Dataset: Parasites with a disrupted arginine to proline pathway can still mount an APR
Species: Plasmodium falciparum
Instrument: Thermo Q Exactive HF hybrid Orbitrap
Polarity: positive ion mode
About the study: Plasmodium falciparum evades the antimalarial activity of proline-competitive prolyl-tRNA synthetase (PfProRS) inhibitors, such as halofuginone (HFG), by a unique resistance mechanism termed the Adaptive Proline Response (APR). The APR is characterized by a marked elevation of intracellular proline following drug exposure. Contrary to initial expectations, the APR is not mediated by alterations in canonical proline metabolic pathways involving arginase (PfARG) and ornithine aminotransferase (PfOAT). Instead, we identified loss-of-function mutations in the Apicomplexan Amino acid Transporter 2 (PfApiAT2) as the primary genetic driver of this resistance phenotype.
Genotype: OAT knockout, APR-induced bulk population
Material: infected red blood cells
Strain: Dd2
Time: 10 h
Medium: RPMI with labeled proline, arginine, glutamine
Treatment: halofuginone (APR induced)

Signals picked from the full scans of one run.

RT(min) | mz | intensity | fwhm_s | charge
7.31 | 86.096 | 5.8e5 | 8 | 1
7.31 | 172.133 | 4.0e5 | 7 | -
7.31 | 144.982 | 4.0e5 | 9 | -
7.31 | 100.076 | 2.2e6 | 4 | -
7.32 | 198.185 | 3.3e6 | 5 | -
7.32 | 124.087 | 8.6e5 | 3 | -
7.33 | 195.088 | 4.2e5 | 1 | -
7.34 | 102.128 | 7.6e5 | 5 | -
7.34 | 184.073 | 5.1e5 | 2 | -
7.35 | 260.124 | 3.7e5 | 4 | 1
7.36 | 216.085 | 6.6e5 | 4 | -
7.36 | 118.065 | 4.3e5 | 2 | -
7.36 | 141.000 | 3.9e5 | 2 | -
7.36 | 636.423 | 8.6e5 | 4 | 1
7.36 | 199.189 | 4.3e5 | 1 | -
7.36 | 195.088 | 4.0e5 | 2 | -
7.37 | 184.073 | 6.9e5 | 3 | 1
7.37 | 130.159 | 5.0e5 | 1 | -
7.37 | 78.174 | 3.9e5 | 3 | -
7.37 | 226.951 | 5.9e5 | 12 | -
7.38 | 118.066 | 3.8e5 | 2 | -
7.38 | 141.000 | 3.8e5 | 5 | -
7.38 | 100.076 | 2.2e6 | 2 | -
7.38 | 701.558 | 9.3e5 | 3 | 1
7.38 | 195.088 | 3.9e5 | 2 | -
7.39 | 74.096 | 3.2e6 | 2 | -
7.39 | 90.977 | 1.0e6 | 1 | -
7.39 | 294.206 | 5.6e5 | 8 | 1
7.39 | 689.558 | 4.5e5 | 3 | 1
7.39 | 104.107 | 3.7e5 | 1 | 1
7.40 | 198.185 | 3.0e6 | 2 | 1
7.40 | 196.170 | 2.3e6 | 2 | -
7.40 | 158.964 | 1.8e6 | 1 | -
7.40 | 146.165 | 9.1e5 | 6 | 1
7.41 | 74.096 | 2.8e6 | 2 | -
7.42 | 725.556 | 3.1e6 | 6 | 1
7.42 | 793.543 | 5.5e5 | 4 | 1
7.42 | 723.540 | 4.4e5 | 3 | 1
7.42 | 711.540 | 4.1e5 | 3 | 1
7.42 | 194.115 | 5.3e5 | 7 | -
7.42 | 228.955 | 2.2e6 | 1 | -
7.43 | 100.076 | 1.4e6 | 2 | -
7.43 | 697.524 | 5.4e5 | 4 | -
7.43 | 216.099 | 4.3e5 | 3 | -
7.44 | 362.912 | 3.5e5 | 2 | -
7.45 | 216.923 | 8.4e5 | 5 | -
7.45 | 226.943 | 1.6e6 | 3 | -
7.45 | 669.371 | 6.2e5 | 5 | 2
7.46 | 364.930 | 1.5e6 | 8 | -
7.46 | 70.541 | 4.0e5 | 6 | -
7.46 | 304.058 | 3.7e5 | 6 | -
7.46 | 703.364 | 1.2e6 | 5 | -
7.46 | 568.892 | 1.0e6 | 8 | -
7.46 | 737.858 | 6.7e5 | 5 | -
7.46 | 70.540 | 6.3e5 | 6 | -
7.47 | 772.854 | 6.4e5 | 6 | -
7.47 | 78.094 | 5.8e5 | 6 | -
7.47 | 85.648 | 4.3e5 | 6 | -
7.47 | 124.724 | 4.1e5 | 7 | -
7.48 | 668.869 | 2.4e6 | 6 | -
7.48 | 771.351 | 1.3e6 | 5 | -
7.48 | 296.942 | 5.4e5 | 6 | -
7.48 | 107.728 | 4.9e5 | 7 | -
7.48 | 90.731 | 4.1e5 | 7 | -
7.48 | 567.891 | 2.9e6 | 6 | -
7.48 | 771.852 | 2.1e6 | 6 | -
7.48 | 500.905 | 1.7e6 | 5 | -
7.48 | 737.358 | 1.4e6 | 4 | -
7.48 | 107.727 | 6.9e5 | 7 | -
7.48 | 90.730 | 6.4e5 | 7 | -
7.49 | 132.003 | 7.9e5 | 6 | -
7.50 | 236.071 | 3.2e6 | 8 | 1
7.51 | 362.912 | 4.6e5 | 4 | -
7.52 | 226.946 | 2.6e6 | 4 | -
7.53 | 226.966 | 3.8e5 | 4 | -
7.55 | 236.164 | 6.9e5 | 4 | 1
7.55 | 420.884 | 5.4e5 | 3 | -
7.55 | 352.897 | 4.4e5 | 3 | -
7.55 | 198.185 | 2.0e6 | 4 | -
7.55 | 102.128 | 1.0e6 | 2 | -
7.55 | 218.919 | 4.2e5 | 4 | -
7.56 | 280.190 | 4.9e5 | 5 | 1
7.56 | 266.175 | 4.8e5 | 3 | 1
7.56 | 80.948 | 4.4e5 | 3 | -
7.56 | 74.096 | 2.0e6 | 2 | 1
7.57 | 198.185 | 2.4e6 | 1 | -
7.57 | 196.170 | 1.9e6 | 5 | -
7.57 | 100.076 | 1.8e6 | 1 | -
7.58 | 146.165 | 3.4e5 | 9 | -
7.59 | 198.185 | 2.7e6 | 1 | -
7.59 | 141.000 | 4.2e5 | 3 | -
7.59 | 118.123 | 3.9e5 | 1 | -
7.59 | 126.137 | 6.8e5 | 1 | -
7.60 | 228.955 | 1.6e6 | 3 | -
7.60 | 80.131 | 4.8e5 | 1 | -
7.60 | 170.100 | 1.6e6 | 1 | -
7.60 | 216.923 | 1.4e6 | 7 | -
7.60 | 118.123 | 1.1e6 | 1 | -
7.60 | 74.096 | 2.8e6 | 2 | -
7.60 | 142.948 | 4.5e5 | 1 | -
7.62 | 74.096 | 3.5e6 | 5 | -
7.62 | 198.185 | 2.9e6 | 4 | -
7.62 | 80.131 | 1.8e6 | 2 | -
7.62 | 118.123 | 1.5e6 | 1 | 1
7.62 | 196.170 | 2.0e6 | 2 | -
7.63 | 254.899 | 1.8e6 | 1 | -
7.63 | 118.086 | 4.9e5 | 4 | -
7.63 | 374.062 | 3.7e5 | 4 | -
7.63 | 158.027 | 1.1e6 | 8 | -
7.63 | 216.923 | 7.0e5 | 2 | -
7.64 | 118.123 | 1.2e6 | 3 | -
7.64 | 102.128 | 8.4e5 | 1 | -
7.64 | 141.000 | 4.0e5 | 3 | -
7.64 | 80.131 | 2.9e6 | 3 | 1
7.64 | 124.938 | 7.1e5 | 1 | -
7.64 | 662.823 | 5.3e5 | 3 | 1
7.64 | 730.810 | 4.3e5 | 3 | 1
7.65 | 186.912 | 2.0e6 | 4 | -
7.65 | 504.867 | 1.6e6 | 3 | 1
7.65 | 458.861 | 1.2e6 | 3 | 1
7.65 | 526.849 | 1.2e6 | 3 | 1
7.65 | 594.836 | 9.3e5 | 3 | 1
7.65 | 572.854 | 4.1e5 | 3 | -
7.65 | 127.140 | 4.1e5 | 4 | -
7.66 | 436.879 | 2.7e6 | 5 | 1
7.66 | 306.075 | 2.6e6 | 4 | 1
7.66 | 442.845 | 2.4e6 | 8 | -
7.66 | 368.892 | 2.3e6 | 7 | 1
7.66 | 100.076 | 2.1e6 | 6 | -
7.66 | 390.873 | 1.8e6 | 4 | 1
7.66 | 278.922 | 1.0e6 | 9 | -
7.66 | 646.807 | 5.4e5 | 3 | -
7.66 | 238.087 | 5.2e5 | 4 | -
7.66 | 714.794 | 3.5e5 | 2 | -
7.66 | 510.833 | 1.4e6 | 8 | 1
7.66 | 578.820 | 8.3e5 | 6 | -
7.67 | 244.130 | 8.0e5 | 2 | 1
7.67 | 652.773 | 3.9e5 | 6 | -
7.67 | 420.863 | 4.6e5 | 6 | -
7.67 | 80.131 | 1.5e6 | 2 | -
7.67 | 130.159 | 5.5e5 | 9 | -
7.68 | 124.938 | 1.7e6 | 2 | -
7.68 | 158.027 | 1.4e6 | 3 | -
7.68 | 216.085 | 7.8e5 | 11 | -
7.68 | 584.786 | 6.5e5 | 7 | -
7.69 | 306.870 | 2.8e6 | 8 | -
7.69 | 426.829 | 1.9e6 | 7 | -
7.69 | 524.806 | 9.0e5 | 5 | -
7.69 | 494.817 | 8.8e5 | 7 | -
7.69 | 240.925 | 8.3e5 | 6 | -
7.69 | 516.799 | 8.1e5 | 7 | -
7.69 | 546.788 | 6.8e5 | 6 | -
7.69 | 448.811 | 6.2e5 | 6 | -
7.69 | 266.175 | 5.0e5 | 3 | 1
7.69 | 404.847 | 3.4e6 | 6 | -
7.69 | 198.185 | 3.0e6 | 4 | -
7.69 | 100.076 | 2.1e6 | 1 | -
7.69 | 124.938 | 2.0e6 | 1 | -
7.69 | 502.824 | 1.5e6 | 5 | -
7.69 | 194.115 | 1.3e6 | 1 | 1
7.69 | 244.896 | 1.0e6 | 6 | -
7.69 | 118.123 | 9.8e5 | 3 | -
7.69 | 330.894 | 7.0e5 | 7 | -
7.69 | 288.289 | 6.1e5 | 120 | -
7.69 | 183.975 | 5.1e5 | 7 | -
7.69 | 360.883 | 4.1e5 | 5 | -
7.70 | 186.912 | 1.0e6 | 3 | -
7.70 | 568.770 | 4.8e5 | 6 | -
7.70 | 622.782 | 4.5e5 | 5 | -
7.71 | 141.000 | 5.5e5 | 14 | -
7.72 | 124.938 | 1.6e6 | 2 | -
7.72 | 187.225 | 1.1e6 | 11 | -
7.72 | 102.128 | 9.1e5 | 6 | -
7.72 | 130.159 | 6.2e5 | 14 | -
7.72 | 146.980 | 3.5e5 | 13 | -
7.73 | 198.185 | 3.1e6 | 6 | 1
7.73 | 196.170 | 2.3e6 | 7 | -
7.73 | 194.115 | 1.2e6 | 3 | -
7.73 | 118.065 | 4.7e5 | 12 | -
7.73 | 100.076 | 2.3e6 | 5 | -
7.73 | 126.137 | 8.0e5 | 1 | -
7.75 | 194.115 | 1.4e6 | 2 | -
7.75 | 124.087 | 7.8e5 | 13 | -
7.75 | 106.086 | 7.6e5 | 4 | 1
7.75 | 238.144 | 4.6e5 | 3 | 1
7.75 | 140.068 | 4.1e5 | 7 | -
7.75 | 301.075 | 4.1e5 | 8 | -
7.75 | 195.088 | 3.7e5 | 20 | -
7.75 | 108.084 | 2.5e6 | 2 | -
7.75 | 104.071 | 9.4e5 | 2 | 1
7.75 | 152.048 | 7.1e5 | 2 | -
7.75 | 90.073 | 6.7e5 | 3 | -
7.75 | 288.022 | 4.2e5 | 2 | -
7.75 | 544.337 | 3.8e5 | 2 | 1
7.75 | 148.034 | 3.4e5 | 2 | -
7.77 | 196.170 | 2.2e6 | 3 | -
7.77 | 108.084 | 2.0e6 | 2 | -
7.77 | 124.938 | 1.1e6 | 2 | -
7.77 | 144.982 | 6.4e5 | 9 | -
7.77 | 180.904 | 5.3e5 | 1 | -
7.77 | 252.159 | 3.7e5 | 3 | 1
7.78 | 106.951 | 7.1e5 | 2 | -
7.78 | 122.925 | 6.3e5 | 1 | -
7.79 | 210.089 | 4.4e5 | 10 | -
7.80 | 106.951 | 1.3e6 | 1 | -
7.80 | 102.128 | 8.2e5 | 3 | -
7.80 | 124.087 | 7.3e5 | 6 | -
7.80 | 122.925 | 3.0e6 | 2 | -
7.80 | 174.896 | 6.2e5 | 1 | -
7.80 | 390.831 | 5.7e5 | 4 | -
7.80 | 368.850 | 5.0e5 | 7 | -
7.80 | 384.865 | 5.0e5 | 7 | -
7.80 | 452.853 | 4.3e5 | 4 | -
7.80 | 287.010 | 3.7e5 | 3 | -
7.81 | 338.860 | 8.7e5 | 5 | -
7.81 | 446.887 | 7.3e5 | 4 | 1
7.81 | 322.844 | 4.5e5 | 4 | -
7.81 | 248.891 | 2.8e6 | 8 | -
7.81 | 316.878 | 1.8e6 | 7 | 1
7.81 | 278.880 | 1.4e6 | 8 | -
7.81 | 300.862 | 1.1e6 | 9 | -
7.81 | 378.900 | 1.0e6 | 7 | 1
7.81 | 270.873 | 8.9e5 | 7 | -
7.81 | 219.023 | 5.7e5 | 3 | -
7.81 | 192.024 | 4.1e5 | 4 | -
7.81 | 398.839 | 3.7e5 | 4 | -
7.82 | 197.041 | 1.3e6 | 3 | -
7.82 | 135.067 | 8.2e5 | 3 | -
7.82 | 213.015 | 6.9e5 | 1 | -
7.82 | 182.902 | 5.9e5 | 8 | -
7.82 | 148.060 | 1.3e6 | 3 | 1
7.82 | 174.938 | 1.3e6 | 3 | -
7.82 | 310.912 | 9.3e5 | 8 | -
7.83 | 234.997 | 5.4e5 | 3 | -
7.83 | 302.984 | 3.5e5 | 3 | -
7.83 | 106.951 | 1.8e6 | 3 | -
7.83 | 158.027 | 1.1e6 | 2 | -
7.83 | 213.015 | 7.9e5 | 2 | -
7.83 | 354.834 | 5.6e5 | 6 | -
7.84 | 196.170 | 2.1e6 | 3 | -
7.84 | 198.876 | 6.5e5 | 5 | -
7.84 | 332.852 | 1.2e6 | 6 | -
7.84 | 326.886 | 9.5e5 | 5 | 1
7.84 | 462.861 | 6.6e5 | 5 | 1
7.84 | 118.065 | 4.8e5 | 5 | -
7.84 | 294.854 | 4.7e5 | 6 | -
7.84 | 286.847 | 4.0e5 | 5 | -
7.84 | 174.896 | 1.9e6 | 5 | -
7.84 | 264.865 | 1.6e6 | 5 | 1
7.84 | 206.886 | 8.2e5 | 4 | -
7.84 | 348.826 | 6.5e5 | 4 | -
7.84 | 410.847 | 6.2e5 | 4 | -
7.84 | 280.839 | 5.3e5 | 4 | -
7.84 | 342.860 | 5.0e5 | 4 | 1
7.84 | 478.835 | 5.0e5 | 4 | 1
7.84 | 400.839 | 4.7e5 | 5 | -
7.84 | 406.805 | 3.8e5 | 6 | -
7.84 | 416.813 | 3.7e5 | 4 | -
7.85 | 274.873 | 2.3e6 | 4 | 1
7.85 | 190.912 | 2.0e6 | 5 | -
7.85 | 212.852 | 1.4e6 | 4 | -
7.85 | 394.874 | 9.1e5 | 5 | 1
7.85 | 316.836 | 6.0e5 | 6 | -
7.85 | 290.847 | 4.1e5 | 4 | -
7.85 | 176.894 | 3.6e5 | 4 | -
7.86 | 158.027 | 1.3e6 | 3 | -
7.86 | 252.045 | 5.4e5 | 6 | -
7.86 | 150.112 | 4.7e5 | 1 | -
7.87 | 90.977 | 3.3e6 | 1 | -
7.87 | 188.068 | 4.6e5 | 1 | -
7.87 | 104.107 | 2.1e6 | 2 | -
7.87 | 124.087 | 7.6e5 | 2 | -
7.88 | 164.128 | 5.8e5 | 2 | -
7.88 | 106.951 | 1.4e6 | 1 | -
7.89 | 104.107 | 3.0e6 | 3 | 1
7.89 | 532.337 | 1.1e6 | 4 | 1
7.89 | 124.087 | 7.4e5 | 3 | -
7.89 | 616.297 | 4.4e5 | 5 | 1
7.90 | 188.068 | 1.1e6 | 4 | 1
7.91 | 150.112 | 1.7e6 | 4 | 1
7.91 | 172.094 | 1.2e6 | 2 | -
7.91 | 158.027 | 8.9e5 | 2 | -
7.91 | 100.076 | 2.4e6 | 9 | -
7.91 | 106.951 | 9.7e5 | 5 | -
7.92 | 255.097 | 1.0e6 | 4 | 1
7.92 | 232.917 | 1.5e6 | 6 | 1
7.92 | 164.128 | 1.3e6 | 4 | 1
7.92 | 123.055 | 4.9e5 | 4 | -
7.93 | 158.027 | 1.3e6 | 2 | -
7.93 | 102.128 | 8.0e5 | 6 | -
7.93 | 144.982 | 6.9e5 | 2 | -
7.94 | 174.938 | 5.1e5 | 2 | -
7.95 | 100.076 | 2.3e6 | 2 | -
7.95 | 124.087 | 7.8e5 | 4 | -
7.95 | 144.982 | 7.3e5 | 6 | 1
7.95 | 156.042 | 3.9e5 | 3 | 1
7.95 | 90.977 | 2.7e6 | 2 | -
7.95 | 216.085 | 8.2e5 | 2 | -
7.96 | 100.076 | 2.3e6 | 1 | -
7.96 | 172.094 | 4.0e5 | 2 | -
7.97 | 90.977 | 3.1e6 | 7 | -
7.97 | 158.027 | 1.3e6 | 2 | -
7.98 | 196.170 | 2.4e6 | 8 | -
7.98 | 102.128 | 7.8e5 | 1 | -
7.98 | 156.042 | 3.9e5 | 2 | -
7.99 | 100.076 | 2.6e6 | 2 | -
8.00 | 130.159 | 6.3e5 | 6 | -
8.00 | 210.089 | 6.0e5 | 9 | 1
8.00 | 118.086 | 3.8e5 | 5 | -
8.01 | 172.133 | 3.8e5 | 9 | -
8.02 | 158.027 | 1.4e6 | 4 | -
8.02 | 216.085 | 9.3e5 | 5 | -
8.02 | 118.086 | 3.7e5 | 1 | 1
8.02 | 118.065 | 5.0e5 | 2 | -
8.03 | 164.930 | 3.3e6 | 2 | -
8.03 | 348.070 | 1.2e6 | 7 | -
8.03 | 156.042 | 3.5e5 | 3 | -
8.03 | 124.087 | 8.6e5 | 6 | -
8.03 | 118.065 | 4.5e5 | 3 | -
8.03 | 370.051 | 4.4e5 | 5 | 1
8.04 | 100.076 | 2.5e6 | 3 | -
8.04 | 172.133 | 3.6e5 | 2 | -
8.05 | 102.128 | 8.0e5 | 9 | -
8.05 | 118.065 | 5.2e5 | 6 | -
8.06 | 164.930 | 2.6e6 | 2 | -
8.06 | 187.225 | 1.1e6 | 1 | -
8.06 | 144.982 | 6.7e5 | 8 | -
8.06 | 148.097 | 4.1e5 | 2 | 1
8.06 | 90.091 | 5.0e5 | 4 | -
8.07 | 100.076 | 2.6e6 | 3 | -
8.08 | 196.170 | 2.7e6 | 8 | -
8.08 | 120.102 | 6.5e5 | 4 | -
8.09 | 575.098 | 5.7e5 | 3 | -
8.11 | 302.114 | 8.4e5 | 3 | -
8.11 | 262.084 | 6.4e5 | 3 | -
8.11 | 403.028 | 5.8e5 | 5 | -
8.11 | 240.103 | 1.9e6 | 4 | -
8.11 | 559.124 | 1.8e6 | 4 | 1
8.11 | 759.265 | 1.7e6 | 3 | -
8.11 | 543.150 | 1.6e6 | 3 | 1
8.11 | 351.057 | 1.6e6 | 4 | -
8.11 | 738.287 | 9.7e5 | 3 | -
8.11 | 262.087 | 7.6e5 | 4 | -
8.11 | 132.066 | 7.1e5 | 4 | -
8.11 | 131.118 | 5.7e5 | 5 | -
8.12 | 240.106 | 1.8e6 | 4 | -
8.12 | 537.142 | 1.7e6 | 3 | 1
8.12 | 284.163 | 2.0e6 | 5 | -
8.12 | 419.044 | 3.9e5 | 4 | -
8.13 | 74.096 | 3.3e6 | 3 | -
8.13 | 737.284 | 3.1e6 | 3 | -
8.13 | 100.076 | 2.8e6 | 3 | -
8.13 | 241.110 | 2.3e6 | 3 | 1
8.13 | 133.061 | 8.3e5 | 5 | -
8.13 | 781.248 | 7.1e5 | 3 | 1
8.13 | 760.268 | 5.3e5 | 2 | -
8.13 | 739.278 | 3.8e5 | 3 | -
8.14 | 239.083 | 3.7e5 | 3 | -
8.15 | 118.065 | 5.8e5 | 2 | -
8.15 | 247.166 | 1.8e6 | 3 | -
8.15 | 118.086 | 4.5e5 | 8 | -
8.16 | 300.046 | 7.8e5 | 7 | -
8.16 | 102.128 | 7.4e5 | 1 | -
8.16 | 301.041 | 6.3e5 | 7 | -
8.16 | 100.076 | 2.6e6 | 1 | -
8.16 | 124.087 | 1.1e6 | 6 | -
8.16 | 194.115 | 7.1e5 | 7 | -
8.17 | 142.948 | 2.6e6 | 6 | -
8.17 | 197.173 | 3.7e5 | 40 | -
8.18 | 144.982 | 7.3e5 | 1 | -
8.19 | 100.076 | 2.6e6 | 2 | -
8.19 | 279.093 | 9.7e5 | 25 | -
8.19 | 124.087 | 1.7e6 | 2 | -
8.19 | 141.000 | 4.8e5 | 1 | -
8.21 | 102.128 | 8.0e5 | 1 | -
8.21 | 172.133 | 4.7e5 | 8 | -
8.21 | 144.982 | 8.4e5 | 2 | -
8.22 | 118.086 | 4.5e5 | 1 | -
8.23 | 216.085 | 9.1e5 | 2 | -
8.23 | 100.076 | 2.7e6 | 3 | -
8.23 | 135.067 | 3.9e5 | 1 | -
8.23 | 90.977 | 8.6e5 | 2 | -
8.23 | 130.159 | 6.6e5 | 4 | -
8.24 | 164.930 | 1.0e6 | 2 | -
8.24 | 172.133 | 5.1e5 | 4 | -
8.25 | 152.093 | 1.1e6 | 1 | -
8.25 | 102.128 | 8.5e5 | 1 | -
8.25 | 147.076 | 4.1e5 | 2 | -
8.25 | 146.980 | 3.8e5 | 11 | -
8.25 | 196.170 | 2.9e6 | 10 | -
8.25 | 100.076 | 2.7e6 | 3 | -
8.26 | 144.982 | 8.7e5 | 4 | -
8.26 | 135.067 | 5.6e5 | 3 | -
8.26 | 208.133 | 5.2e5 | 2 | 1
8.26 | 158.027 | 1.5e6 | 6 | -
8.26 | 147.076 | 4.6e5 | 2 | -
8.27 | 216.085 | 1.0e6 | 3 | -
8.27 | 231.116 | 6.4e5 | 81 | -
8.27 | 141.000 | 5.3e5 | 4 | -
8.27 | 100.075 | 2.6e6 | 2 | -
